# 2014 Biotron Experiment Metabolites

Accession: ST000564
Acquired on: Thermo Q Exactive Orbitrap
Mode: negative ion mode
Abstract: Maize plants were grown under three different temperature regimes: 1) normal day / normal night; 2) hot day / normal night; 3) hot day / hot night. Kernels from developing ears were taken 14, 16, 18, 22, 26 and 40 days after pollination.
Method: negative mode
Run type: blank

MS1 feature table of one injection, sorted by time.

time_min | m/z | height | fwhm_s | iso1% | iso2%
0.09 | 307.8561 | 1.7e5 | 5 | - | -
0.09 | 209.0664 | 1.2e5 | 2 | - | -
0.09 | 401.8456 | 1.1e5 | 2 | - | -
0.09 | 124.0039 | 9.9e4 | 5 | - | -
0.09 | 300.8314 | 9.2e4 | 3 | - | -
0.09 | 123.0088 | 8.6e4 | 15 | - | -
0.09 | 101.0241 | 7.8e4 | 17 | - | -
0.09 | 137.0355 | 6.1e4 | 8 | - | -
0.09 | 362.8748 | 5.2e4 | 7 | - | -
0.09 | 453.7845 | 4.3e4 | 1 | - | -
0.09 | 471.8364 | 3.3e4 | 3 | - | -
0.09 | 295.8353 | 3.3e4 | 1 | - | -
0.09 | 111.0449 | 3.3e4 | 3 | - | -
0.09 | 612.7495 | 3.2e4 | 2 | - | -
0.09 | 153.9819 | 2.5e4 | 2 | - | -
0.09 | 325.8331 | 2.4e4 | 2 | - | -
0.10 | 410.8118 | 9.2e4 | 3 | - | -
0.10 | 204.9562 | 8.9e4 | 4 | - | -
0.10 | 230.9558 | 8.3e4 | 14 | - | -
0.10 | 237.8975 | 8.1e4 | 7 | - | -
0.10 | 179.8969 | 7.9e4 | 3 | - | -
0.10 | 349.8670 | 6.4e4 | 6 | - | -
0.10 | 178.9042 | 5.3e4 | 11 | - | -
0.10 | 469.8340 | 4.4e4 | 2 | - | -
0.10 | 135.9071 | 4.1e4 | 2 | - | -
0.10 | 470.8373 | 3.9e4 | 3 | - | -
0.10 | 78.9585 | 3.5e4 | 15 | - | -
0.10 | 127.9990 | 3.4e4 | 11 | - | -
0.10 | 346.8670 | 3.2e4 | 1 | - | -
0.10 | 321.8887 | 3.0e4 | 5 | - | -
0.10 | 466.7464 | 3.0e4 | 3 | - | -
0.10 | 318.8904 | 3.0e4 | 7 | - | -
0.10 | 444.8381 | 2.9e4 | 5 | - | -
0.10 | 291.8712 | 2.5e4 | 2 | - | -
0.11 | 394.8908 | 1.6e5 | 47 | - | -
0.11 | 185.9131 | 1.3e5 | 4 | - | -
0.11 | 242.8996 | 9.5e4 | 8 | - | -
0.11 | 206.9726 | 8.2e4 | 10 | - | -
0.11 | 332.8697 | 7.8e4 | 13 | - | -
0.11 | 323.9032 | 6.3e4 | 3 | - | -
0.11 | 456.8612 | 6.2e4 | 28 | - | -
0.11 | 344.8661 | 6.2e4 | 11 | - | -
0.11 | 118.0298 | 5.1e4 | 9 | - | -
0.11 | 150.9827 | 4.4e4 | 5 | - | -
0.11 | 416.7959 | 3.1e4 | 3 | - | -
0.11 | 147.0198 | 2.9e4 | 6 | - | -
0.11 | 201.9323 | 2.9e4 | 15 | - | -
0.11 | 103.0398 | 2.8e4 | 10 | - | -
0.11 | 240.8842 | 2.7e4 | 14 | - | -
0.11 | 325.9062 | 2.6e4 | 2 | - | -
0.11 | 154.0146 | 2.5e4 | 9 | - | -
0.11 | 432.7931 | 2.5e4 | 3 | - | -
0.11 | 394.8166 | 2.3e4 | 5 | - | -
0.11 | 145.0506 | 2.3e4 | 4 | - | -
0.11 | 417.8540 | 2.3e4 | 7 | - | -
0.11 | 608.8075 | 2.1e4 | 2 | - | -
0.11 | 253.9207 | 1.9e4 | 2 | - | -
0.11 | 256.9549 | 1.8e4 | 8 | - | -
0.11 | 254.9191 | 1.6e4 | 2 | - | -
0.11 | 138.9068 | 9.6e4 | 7 | - | -
0.11 | 540.8207 | 7.1e4 | 4 | - | -
0.11 | 84.0085 | 4.6e4 | 3 | - | -
0.11 | 310.8871 | 4.5e4 | 7 | - | -
0.11 | 110.0245 | 4.2e4 | 15 | - | -
0.11 | 473.8357 | 4.1e4 | 3 | - | -
0.11 | 139.0148 | 3.9e4 | 10 | - | -
0.11 | 167.8710 | 3.8e4 | 3 | - | -
0.11 | 316.8010 | 3.2e4 | 2 | - | -
0.11 | 179.0559 | 3.1e4 | 7 | - | -
0.11 | 270.8658 | 2.6e4 | 7 | - | -
0.11 | 250.8837 | 2.6e4 | 10 | - | -
0.11 | 400.8561 | 2.5e4 | 13 | - | -
0.11 | 344.8249 | 2.5e4 | 6 | - | -
0.11 | 153.9000 | 2.2e4 | 2 | - | -
0.11 | 412.8533 | 2.2e4 | 12 | - | -
0.11 | 192.9915 | 2.1e4 | 14 | - | -
0.11 | 131.0714 | 1.8e4 | 3 | - | -
0.12 | 388.8740 | 1.2e5 | 20 | - | -
0.12 | 72.9924 | 9.8e4 | 22 | - | -
0.12 | 112.0039 | 9.3e4 | 16 | - | -
0.12 | 299.9184 | 5.4e4 | 282 | - | -
0.12 | 112.0402 | 4.4e4 | 20 | - | -
0.12 | 126.0196 | 4.4e4 | 10 | - | -
0.12 | 98.9751 | 4.3e4 | 5 | - | -
0.12 | 259.9190 | 3.8e4 | 13 | - | -
0.12 | 162.0487 | 3.0e4 | 5 | - | -
0.12 | 324.9073 | 3.0e4 | 14 | - | -
0.12 | 152.9043 | 2.8e4 | 3 | - | -
0.12 | 164.9966 | 2.7e4 | 7 | - | -
0.12 | 169.8682 | 2.3e4 | 2 | - | -
0.12 | 87.9248 | 2.1e4 | 15 | - | -
0.12 | 231.9186 | 2.1e4 | 3 | - | -
0.12 | 398.7973 | 2.0e4 | 8 | - | -
0.12 | 124.0403 | 1.9e4 | 3 | - | -
0.12 | 116.0352 | 1.8e4 | 2 | - | -
0.12 | 172.8675 | 1.9e5 | 13 | - | -
0.12 | 126.8811 | 1.1e5 | 13 | - | -
0.12 | 334.8429 | 6.9e4 | 8 | - | -
0.12 | 128.8781 | 6.9e4 | 11 | - | -
0.12 | 186.8654 | 3.3e4 | 7 | - | -
